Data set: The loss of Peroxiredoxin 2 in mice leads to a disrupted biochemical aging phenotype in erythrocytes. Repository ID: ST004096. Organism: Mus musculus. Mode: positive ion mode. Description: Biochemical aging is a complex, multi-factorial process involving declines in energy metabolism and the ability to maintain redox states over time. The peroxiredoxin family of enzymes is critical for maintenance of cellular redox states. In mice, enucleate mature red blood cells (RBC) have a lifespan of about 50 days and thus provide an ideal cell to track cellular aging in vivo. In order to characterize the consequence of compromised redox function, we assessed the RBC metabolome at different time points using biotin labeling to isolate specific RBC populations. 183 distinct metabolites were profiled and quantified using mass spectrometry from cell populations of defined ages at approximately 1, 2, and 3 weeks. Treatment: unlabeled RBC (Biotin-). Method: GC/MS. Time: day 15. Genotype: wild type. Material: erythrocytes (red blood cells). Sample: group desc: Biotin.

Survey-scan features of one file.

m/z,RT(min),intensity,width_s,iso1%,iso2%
237.3,6.20,6.0e4,1,-,-
87.1,6.20,2.8e5,1,-,-
56.1,6.20,2.8e5,1,-,-
203.1,6.20,2.6e5,1,-,-
161.0,6.20,2.6e5,2,-,-
279.9,6.20,2.3e5,1,-,-
150.1,6.20,2.2e5,2,-,-
85.0,6.20,2.0e5,2,-,-
113.1,6.20,1.8e5,1,-,-
239.1,6.20,1.7e5,1,-,-
143.2,6.20,1.6e5,2,-,-
144.3,6.20,1.5e5,1,-,-
101.1,6.20,1.5e5,1,-,-
112.2,6.20,1.3e5,1,-,-
278.9,6.20,1.0e5,1,-,-
53.1,6.20,7.9e4,1,-,-
109.3,6.20,6.7e4,2,-,-
200.9,6.20,6.5e4,1,-,-
108.6,6.20,6.4e4,2,-,-
50.3,6.20,5.9e4,1,-,-
218.2,6.21,1.1e5,2,-,-
153.4,6.21,8.7e4,2,-,-
158.1,6.21,7.5e4,2,-,-
160.2,6.22,1.7e5,1,-,-
141.3,6.22,6.8e4,2,-,-
314.3,6.23,7.3e4,3,-,-
54.2,6.23,7.2e4,1,-,-
98.2,6.23,7.1e4,2,-,-
128.1,6.23,1.9e5,2,-,-
190.7,6.23,1.3e5,1,-,-
114.0,6.23,1.2e5,1,-,-
341.1,6.23,6.2e4,2,-,-
100.4,6.24,9.0e4,2,-,-
99.8,6.24,8.2e4,2,-,-
206.3,6.26,1.0e5,2,-,-
69.6,6.26,6.5e4,2,-,-
197.0,6.26,6.3e4,2,-,-
146.5,6.26,1.7e5,2,-,-
297.4,6.26,7.3e4,2,-,-
298.7,6.29,1.3e5,2,-,-
